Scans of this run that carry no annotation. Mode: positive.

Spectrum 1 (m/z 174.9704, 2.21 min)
MZ | rel. int.
--- | ---
77.0605 | 13
97.9562 | 18
110.9357 | 15
116.9779 | 15
118.9602 | 20
120.9551 | 19
122.9500 | 38
126.9687 | 15
133.9794 | 21
134.9673 | 17
138.9522 | 53
139.0441 | 13
139.9524 | 15
140.1094 | 14
140.9446 | 8
140.9611 | 13
150.9605 | 15
156.9624 | 31
157.0014 | 5
157.9630 | 15
158.9671 | 16
159.1786 | 7
168.9648 | 14
174.9741 | 100

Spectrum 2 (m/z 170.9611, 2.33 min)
MZ | rel. int.
--- | ---
87.9376 | 30
96.9346 | 8
103.0560 | 11
115.0549 | 20
116.9328 | 100
117.9378 | 23
133.9587 | 30
134.9419 | 30
136.9376 | 21
136.9749 | 12
142.0194 | 20
153.0143 | 17
157.9655 | 19
170.9602 | 23

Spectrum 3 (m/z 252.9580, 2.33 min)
MZ | rel. int.
--- | ---
100.9514 | 36
131.9552 | 55
136.9353 | 39
147.9361 | 39
150.9605 | 31
155.9209 | 44
166.9245 | 58
167.9160 | 43
180.9193 | 45
186.1076 | 5
196.9176 | 25
197.9272 | 40
198.9278 | 100
199.9315 | 32
200.8726 | 24
200.9149 | 31
206.9404 | 21
212.9677 | 34
216.9422 | 65
217.2618 | 9
217.9312 | 26
218.9520 | 19
234.9465 | 71
235.9631 | 27

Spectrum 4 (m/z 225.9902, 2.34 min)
MZ | rel. int.
--- | ---
88.9540 | 23
101.9558 | 32
114.9546 | 52
116.9693 | 20
118.9668 | 15
120.9554 | 64
130.9466 | 21
134.9419 | 37
138.1304 | 30
138.9677 | 24
142.9960 | 23
156.9764 | 100
157.9730 | 21
161.9022 | 33
170.9680 | 28
174.9124 | 20
174.9953 | 30
176.8129 | 19
179.8989 | 21
184.9662 | 26
187.9558 | 33
196.9036 | 24
217.1210 | 24

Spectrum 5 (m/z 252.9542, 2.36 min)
MZ | rel. int.
--- | ---
104.0586 | 34
125.0673 | 27
137.9293 | 15
147.9579 | 24
160.9261 | 33
164.9861 | 8
174.9850 | 32
183.9121 | 31
194.9423 | 37
198.9277 | 34
199.9319 | 29
201.8724 | 27
201.9233 | 27
216.9464 | 100
217.9312 | 34
218.8843 | 28
218.9373 | 24
234.9514 | 82
235.0255 | 45
235.9339 | 26
236.9548 | 34
248.9412 | 25

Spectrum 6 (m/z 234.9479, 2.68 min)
MZ | rel. int.
--- | ---
49.9762 | 29
116.9328 | 32
120.9742 | 38
140.9158 | 39
142.9908 | 29
151.9619 | 32
152.9547 | 31
163.9340 | 6
164.9728 | 6
172.9092 | 46
172.9432 | 34
173.9262 | 38
176.9129 | 37
180.9252 | 32
183.9601 | 58
184.9684 | 34
190.0430 | 35
198.9293 | 36
208.9229 | 37
216.9383 | 100
230.9265 | 27
231.7712 | 43
231.9500 | 30

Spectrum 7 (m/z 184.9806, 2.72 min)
MZ | rel. int.
--- | ---
88.9501 | 33
97.9600 | 100
98.9336 | 26
98.9606 | 31
99.0326 | 26
99.9478 | 36
100.9592 | 34
103.9691 | 43
115.9681 | 38
118.9731 | 40
120.9533 | 69
120.9831 | 34
122.9681 | 53
126.9662 | 41
129.8940 | 8
133.9747 | 17
134.9440 | 47
138.9689 | 55
139.9631 | 38
156.9775 | 38

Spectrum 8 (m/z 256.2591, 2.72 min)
MZ | rel. int.
--- | ---
105.9204 | 35
116.8385 | 11
123.1160 | 36
132.9468 | 45
155.9182 | 54
161.0117 | 46
171.1057 | 44
172.1069 | 33
183.9145 | 34
198.9334 | 38
200.1283 | 47
200.9307 | 47
202.9113 | 21
205.9049 | 31
212.9209 | 100
216.9330 | 71
218.8771 | 33
218.9428 | 49
219.9187 | 47
224.9144 | 5
226.9217 | 28
236.9423 | 40
252.9545 | 26
252.9767 | 19

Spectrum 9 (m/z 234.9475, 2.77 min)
MZ | rel. int.
--- | ---
125.9366 | 100
128.9655 | 39
140.0620 | 47
146.9208 | 46
155.9877 | 32
160.1289 | 43
167.9209 | 37
169.9724 | 32
170.9677 | 40
174.9562 | 22
176.9343 | 47
178.9202 | 35
179.9306 | 46
180.9198 | 43
184.9632 | 53
185.9172 | 55
198.9305 | 78
199.9171 | 41
200.9202 | 27
200.9456 | 41
208.9548 | 51
209.9284 | 36
216.9174 | 48
216.9404 | 36
232.9668 | 46
234.9503 | 79

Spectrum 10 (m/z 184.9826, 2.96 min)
MZ | rel. int.
--- | ---
68.9665 | 27
88.9528 | 47
97.9581 | 47
98.9238 | 28
98.9614 | 42
99.9678 | 41
101.9516 | 50
104.9626 | 32
106.9678 | 39
116.9715 | 44
118.9406 | 22
118.9710 | 33
124.9693 | 47
126.9708 | 43
128.9589 | 50
133.9748 | 38
136.9468 | 24
140.9644 | 54
156.9753 | 100
170.9653 | 19

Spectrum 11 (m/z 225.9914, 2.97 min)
MZ | rel. int.
--- | ---
98.9654 | 48
101.9517 | 37
104.9615 | 32
120.9570 | 41
122.9682 | 34
138.9361 | 28
138.9632 | 36
156.9751 | 40
159.1207 | 32
161.0320 | 33
169.0889 | 33
174.9860 | 32
176.9875 | 29
184.9740 | 100
204.9637 | 30
208.9321 | 40

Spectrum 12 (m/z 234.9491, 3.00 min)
MZ | rel. int.
--- | ---
120.9591 | 36
141.0035 | 34
156.9364 | 43
162.9268 | 28
166.9784 | 30
170.9617 | 46
172.9384 | 14
174.9439 | 43
174.9834 | 28
180.9253 | 100
181.9172 | 25
198.9298 | 34
200.9062 | 33
200.9260 | 30
208.9205 | 28
226.9518 | 44
232.9762 | 38
234.9515 | 34

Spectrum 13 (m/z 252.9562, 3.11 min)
MZ | rel. int.
--- | ---
128.9632 | 46
134.9438 | 47
137.1562 | 18
160.1225 | 5
178.9120 | 38
182.9303 | 59
183.8117 | 11
183.9098 | 52
194.8640 | 24
196.9254 | 34
198.9323 | 52
199.9281 | 17
200.0407 | 15
200.9173 | 39
202.9819 | 27
208.9867 | 40
209.9225 | 25
210.9417 | 46
211.8967 | 40
216.9411 | 97
217.9424 | 38
224.9081 | 59
225.1469 | 61
234.9470 | 100

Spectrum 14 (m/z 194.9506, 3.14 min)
MZ | rel. int.
--- | ---
96.0448 | 27
115.9681 | 26
120.9743 | 17
134.9455 | 38
136.9187 | 27
138.9533 | 57
138.9782 | 34
147.0704 | 42
147.9745 | 39
150.9626 | 27
151.9964 | 38
152.9475 | 32
156.9654 | 100
158.1679 | 10
162.0766 | 38
168.9205 | 31
174.9666 | 42
176.9687 | 23
187.0152 | 29

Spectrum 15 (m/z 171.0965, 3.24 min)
MZ | rel. int.
--- | ---
50.9221 | 51
116.9283 | 33
130.0098 | 30
134.9417 | 93
146.9692 | 36
152.9526 | 100
154.9802 | 25

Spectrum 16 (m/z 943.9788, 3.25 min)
MZ | rel. int.
--- | ---
359.2070 | 6
373.3115 | 57
689.7455 | 33
716.6621 | 21
716.7953 | 26
717.5309 | 23
735.5241 | 32
758.9903 | 47
763.6301 | 31
782.8013 | 29
796.6502 | 26
831.6428 | 28
933.6685 | 36
943.9927 | 100

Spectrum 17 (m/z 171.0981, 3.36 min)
MZ | rel. int.
--- | ---
113.0123 | 28
116.9324 | 100
134.9436 | 28
135.9425 | 33
136.9282 | 33

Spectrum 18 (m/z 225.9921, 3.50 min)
MZ | rel. int.
--- | ---
101.9496 | 35
104.9557 | 32
120.9534 | 100
121.9549 | 30
122.1308 | 9
123.9500 | 41
128.9678 | 32
138.8773 | 29
138.9655 | 29
140.9680 | 34
144.9085 | 25
145.9286 | 35
146.9353 | 34
146.9739 | 28
150.9823 | 20
155.0396 | 24
156.9825 | 37
162.0614 | 35
171.9607 | 39
174.9893 | 59
176.0591 | 17
185.0255 | 14
192.9601 | 28

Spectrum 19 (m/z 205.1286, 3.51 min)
MZ | rel. int.
--- | ---
97.0617 | 19
102.9689 | 45
106.9532 | 44
107.9455 | 57
126.0192 | 38
128.9541 | 44
138.9600 | 100
138.9875 | 38
141.0104 | 31
145.9453 | 43
148.9507 | 79
156.9749 | 92
158.9673 | 36
174.9843 | 80
175.1042 | 31
178.9067 | 45
186.9308 | 44
191.9438 | 38
195.9157 | 14
201.0442 | 40

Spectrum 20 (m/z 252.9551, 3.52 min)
MZ | rel. int.
--- | ---
128.9655 | 28
128.9835 | 24
146.9135 | 46
147.0341 | 35
158.9272 | 10
164.9934 | 38
172.9931 | 33
176.9792 | 47
179.9278 | 30
185.0768 | 12
193.9371 | 21
195.9463 | 32
198.9337 | 100
199.9211 | 43
200.9116 | 32
201.9256 | 27
208.9892 | 37
211.9431 | 19
214.8739 | 34
216.9422 | 66
217.9424 | 27
218.9384 | 47
222.9454 | 35
234.9465 | 64
235.9442 | 35
236.7887 | 10
236.9266 | 32
237.9509 | 35

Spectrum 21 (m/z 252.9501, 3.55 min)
MZ | rel. int.
--- | ---
106.9923 | 23
113.9685 | 25
116.9688 | 25
121.9966 | 35
122.9129 | 25
142.0026 | 28
156.9687 | 16
158.9298 | 21
162.0133 | 18
174.9858 | 25
178.9335 | 29
198.8603 | 30
198.9257 | 59
208.9922 | 25
209.1390 | 8
216.9396 | 100
217.0297 | 6
221.9244 | 30
232.9334 | 23
234.9520 | 78
235.9534 | 18
236.9388 | 24

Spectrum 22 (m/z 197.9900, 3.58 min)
MZ | rel. int.
--- | ---
48.8987 | 19
106.9911 | 22
116.9347 | 24
116.9769 | 31
121.9505 | 31
123.9744 | 35
124.1118 | 26
126.0462 | 37
128.0180 | 25
131.9550 | 26
138.9648 | 40
139.9490 | 38
140.1394 | 30
140.9680 | 29
142.0382 | 34
142.9458 | 32
150.9847 | 31
153.9651 | 29
156.9704 | 25
156.9740 | 100
157.9677 | 29
158.9725 | 30
170.9625 | 12
171.9398 | 21
172.1226 | 26
174.9721 | 79
175.0359 | 12
175.0938 | 6
176.9841 | 17
192.9905 | 28
195.9113 | 8

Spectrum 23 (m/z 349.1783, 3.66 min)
MZ | rel. int.
--- | ---
135.1197 | 44
166.8908 | 31
168.0757 | 18
169.0913 | 53
186.0937 | 30
189.0814 | 32
196.8949 | 38
197.1016 | 31
198.8996 | 33
199.9593 | 26
228.9048 | 44
230.9329 | 41
231.9442 | 50
237.8805 | 26
239.0946 | 25
247.0539 | 35
250.8916 | 30
251.8540 | 32
253.8987 | 31
269.9742 | 31
274.9019 | 18
275.8564 | 23
283.0699 | 15
283.2172 | 36
291.1128 | 18
294.8569 | 17
296.9283 | 22
309.8798 | 31
312.8581 | 26
320.8150 | 31
330.9144 | 41
341.9428 | 28
349.1834 | 100

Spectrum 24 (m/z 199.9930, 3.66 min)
MZ | rel. int.
--- | ---
91.0611 | 20
101.9536 | 28
116.9712 | 23
120.9508 | 34
121.0006 | 7
121.0882 | 15
122.9482 | 17
138.9606 | 36
139.9559 | 20
140.9617 | 24
145.9983 | 11
150.9529 | 17
154.0844 | 16
156.9621 | 100
158.9697 | 56
173.9133 | 10
174.9735 | 52
175.9852 | 23
176.9783 | 40
177.9816 | 23
196.9368 | 11
196.9926 | 19

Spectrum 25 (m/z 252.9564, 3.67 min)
MZ | rel. int.
--- | ---
91.0536 | 37
115.9595 | 53
117.0552 | 47
118.9144 | 43
142.0832 | 34
158.9362 | 43
163.9088 | 40
165.9024 | 45
168.9283 | 23
169.0137 | 33
180.9171 | 33
182.9763 | 48
188.0183 | 34
188.8954 | 30
191.9385 | 48
198.9261 | 60
199.9171 | 30
200.9258 | 42
201.9315 | 35
212.9732 | 58
214.9325 | 24
216.9355 | 67
217.9380 | 44
218.9310 | 33
231.9291 | 28
234.9497 | 100
236.9449 | 43
250.9452 | 26

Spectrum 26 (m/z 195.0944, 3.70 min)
MZ | rel. int.
--- | ---
100.9572 | 30
119.9585 | 36
120.9524 | 35
128.0607 | 54
130.0731 | 14
131.0852 | 61
132.8985 | 35
134.9254 | 46
138.9441 | 80
138.9615 | 59
147.9866 | 25
155.0469 | 32
156.9612 | 100
158.9247 | 46
169.0771 | 47
171.0249 | 21
174.9857 | 41
177.9390 | 54

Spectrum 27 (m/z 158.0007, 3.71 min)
MZ | rel. int.
--- | ---
97.9581 | 25
106.9916 | 29
115.9662 | 100
116.9282 | 24
120.9700 | 28
124.9781 | 34
125.0093 | 16
129.0696 | 13
130.0665 | 23
132.9607 | 19
133.9816 | 66
143.0696 | 17
143.9842 | 28
156.0898 | 30

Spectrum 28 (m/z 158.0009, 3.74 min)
MZ | rel. int.
--- | ---
89.9516 | 9
95.0148 | 36
97.9594 | 100
106.9636 | 45
106.9936 | 79
108.9593 | 41
110.0381 | 21
112.1127 | 32
113.9622 | 41
115.9663 | 91
118.1539 | 5
124.9737 | 24
127.9708 | 53
133.9785 | 40
134.9417 | 36
138.9642 | 32
142.0620 | 36
143.0767 | 43
146.0296 | 36
148.0158 | 17
152.9526 | 53

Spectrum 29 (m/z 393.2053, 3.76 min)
MZ | rel. int.
--- | ---
111.1244 | 12
149.0225 | 10
150.0544 | 9
164.9246 | 12
167.0324 | 7
177.0853 | 8
185.9309 | 16
213.8834 | 12
220.8850 | 10
246.0695 | 11
247.8649 | 9
251.0841 | 2
267.8690 | 12
279.0924 | 15
279.1523 | 8
294.0238 | 10
294.2047 | 9
295.1956 | 9
301.3623 | 3
311.3112 | 3
312.3867 | 10
313.9259 | 7
320.8509 | 12
321.6964 | 4
328.8829 | 1
331.2152 | 10
333.8575 | 12
338.8914 | 14
339.2798 | 2
346.8815 | 8
354.8898 | 7
375.8195 | 7
391.1915 | 4
393.2093 | 100

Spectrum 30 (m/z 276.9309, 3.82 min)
MZ | rel. int.
--- | ---
121.0639 | 31
128.0898 | 42
134.9437 | 46
152.9497 | 19
164.8986 | 50
165.0085 | 42
178.9704 | 29
180.0424 | 33
187.1020 | 25
198.9296 | 47
201.0383 | 34
201.9480 | 30
212.9134 | 40
213.9527 | 7
218.7863 | 16
221.9270 | 12
223.1146 | 32
234.9517 | 100
235.9011 | 32
244.9057 | 29
249.1193 | 22
252.9572 | 33
256.8913 | 24

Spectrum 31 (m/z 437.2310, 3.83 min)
MZ | rel. int.
--- | ---
162.0891 | 10
203.1123 | 6
235.7392 | 8
253.1282 | 8
266.0052 | 7
268.8727 | 5
275.8824 | 6
277.1269 | 8
280.9175 | 7
289.1494 | 6
290.9053 | 8
294.1255 | 7
304.8963 | 7
320.6791 | 10
320.8858 | 7
321.1248 | 4
340.0641 | 3
341.8723 | 7
344.8376 | 8
350.8586 | 2
358.8822 | 7
360.8910 | 13
361.8558 | 7
365.2180 | 4
372.8420 | 4
393.8761 | 8
393.9669 | 2
399.1750 | 6
420.2109 | 8
437.2357 | 100

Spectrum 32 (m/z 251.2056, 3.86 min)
MZ | rel. int.
--- | ---
93.0664 | 29
105.0700 | 29
117.9960 | 31
135.1360 | 31
140.0244 | 27
158.9223 | 27
162.9369 | 36
168.9776 | 28
174.9859 | 30
176.8973 | 27
179.0294 | 39
181.1047 | 34
198.9323 | 24
215.0347 | 24
216.9331 | 100
230.9270 | 26
234.9478 | 34
238.9409 | 18
246.8726 | 23
249.0885 | 30

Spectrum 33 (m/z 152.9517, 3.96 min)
MZ | rel. int.
--- | ---
116.9333 | 100
134.9441 | 37

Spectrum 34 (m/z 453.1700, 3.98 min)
MZ | rel. int.
--- | ---
117.9613 | 18
131.0693 | 12
155.0073 | 12
182.8578 | 12
248.1155 | 12
263.1221 | 18
266.1386 | 17
290.8921 | 16
292.1373 | 23
293.1505 | 14
316.1831 | 15
321.1230 | 100
321.1858 | 10
322.1252 | 29
328.8502 | 13
331.2548 | 19
333.2901 | 14
334.1519 | 15
338.9241 | 12
350.7808 | 14
350.8553 | 16
361.0238 | 13
361.1751 | 18
362.1440 | 14
363.1409 | 12
370.8352 | 12
371.0767 | 12
378.8426 | 12
380.8326 | 13
387.8365 | 13
390.1290 | 12
392.2508 | 10
396.8393 | 20
408.1513 | 12
408.1811 | 17
451.2461 | 15

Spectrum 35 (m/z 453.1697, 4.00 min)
MZ | rel. int.
--- | ---
153.0633 | 25
160.9738 | 17
170.8454 | 23
205.0945 | 25
249.1073 | 16
263.1211 | 19
277.1325 | 22
293.1370 | 20
303.1085 | 22
304.3479 | 26
320.1523 | 19
320.2449 | 17
321.1243 | 100
322.1390 | 24
325.8506 | 22
326.8070 | 11
338.1478 | 12
338.3821 | 24
348.8823 | 15
348.9381 | 27
354.0315 | 22
359.2449 | 19
362.8604 | 32
369.8931 | 21
372.9272 | 23
374.9131 | 13
378.1457 | 24
385.0430 | 11
391.1283 | 17
408.1508 | 19
408.1772 | 18
416.8441 | 20
419.1473 | 19
435.1816 | 11
436.1662 | 13
451.2505 | 15

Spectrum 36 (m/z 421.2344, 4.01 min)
MZ | rel. int.
--- | ---
124.0852 | 69
232.9153 | 63
237.2823 | 19
258.1151 | 79
266.0998 | 42
266.8048 | 37
274.0874 | 56
279.8643 | 54
283.9178 | 79
299.1136 | 62
308.9171 | 85
310.8757 | 71
312.1263 | 81
335.9225 | 71
353.2081 | 75
354.8484 | 60
366.8790 | 100
368.8870 | 67
376.8506 | 77
380.3745 | 94
380.8288 | 85
406.2293 | 54
418.2758 | 56

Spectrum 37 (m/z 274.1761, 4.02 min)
MZ | rel. int.
--- | ---
76.0469 | 18
114.9309 | 24
117.9938 | 13
135.0041 | 22
143.0672 | 22
154.0598 | 15
154.9876 | 13
168.9258 | 20
171.1084 | 18
172.1148 | 35
176.9370 | 16
184.1091 | 34
185.0147 | 14
185.1197 | 100
186.1247 | 29
191.9413 | 17
194.9059 | 18
198.1272 | 15
198.9325 | 17
199.0850 | 19
199.9256 | 18
200.1056 | 24
201.1070 | 15
202.8830 | 17
203.9134 | 25
216.9448 | 19
217.1442 | 15
217.9397 | 16
226.1219 | 18
229.1278 | 17
233.9127 | 19
235.9200 | 20
235.9445 | 15
238.1687 | 17
255.1499 | 16
257.1759 | 19

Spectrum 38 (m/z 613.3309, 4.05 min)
MZ | rel. int.
--- | ---
241.1024 | 13
249.8964 | 17
258.1343 | 17
372.0936 | 13
372.1435 | 22
375.7344 | 11
388.2169 | 5
415.8898 | 7
434.8661 | 6
436.3866 | 16
436.8149 | 16
440.7966 | 20
451.1110 | 20
502.4131 | 33
507.2877 | 20
515.7731 | 15
530.9627 | 20
536.7894 | 10
554.7463 | 19
581.0787 | 9
613.3393 | 100

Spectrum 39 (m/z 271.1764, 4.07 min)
MZ | rel. int.
--- | ---
157.0913 | 6
160.9465 | 21
169.0927 | 21
171.1021 | 16
178.9367 | 14
182.0921 | 19
183.1034 | 15
184.1101 | 38
185.1211 | 100
185.9911 | 15
186.0372 | 8
186.1267 | 20
196.1150 | 22
198.1259 | 82
199.1333 | 21
203.0423 | 13
209.0993 | 17
210.0935 | 17
211.1449 | 23
211.7816 | 15
212.0946 | 19
212.1419 | 32
212.9186 | 17
213.1394 | 11
213.1655 | 10
214.1663 | 13
225.1419 | 17
226.1614 | 57
226.9223 | 21
227.1142 | 21
229.1344 | 17
238.9261 | 21
246.8982 | 19
252.8887 | 18
254.8803 | 7
268.8739 | 18

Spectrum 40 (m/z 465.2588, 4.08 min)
MZ | rel. int.
--- | ---
134.0971 | 95
135.0530 | 73
142.1192 | 48
158.0808 | 75
175.1101 | 66
208.9094 | 14
215.0527 | 38
215.1812 | 91
222.1149 | 61
226.8324 | 11
229.0681 | 48
233.1164 | 84
241.1865 | 73
272.0129 | 41
281.2252 | 73
294.2292 | 57
311.6702 | 20
314.8477 | 71
315.1161 | 66
320.8908 | 52
337.2490 | 52
338.2586 | 50
349.0208 | 75
358.8612 | 100
364.8546 | 68
373.1050 | 59
376.4573 | 71
381.7821 | 61
386.8976 | 12
388.8771 | 70
395.0281 | 57
398.8190 | 34
412.2862 | 59
413.3012 | 45

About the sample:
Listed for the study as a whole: Acropora, Porites
Instrument: maXis
Study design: Coral holobionts on remote reef islands were sampled along transects across the interface with competing algae or other corals. Samples A to E run from coral, through the interaction zone, into the competitor. The study tests how self versus non-self interactions change the coral metabolome.
Material: coral or algae tissue disc
Extract: 70% methanol
Setting: Flint island
Method: maXis qTOF positive mode
Transect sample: C
Study: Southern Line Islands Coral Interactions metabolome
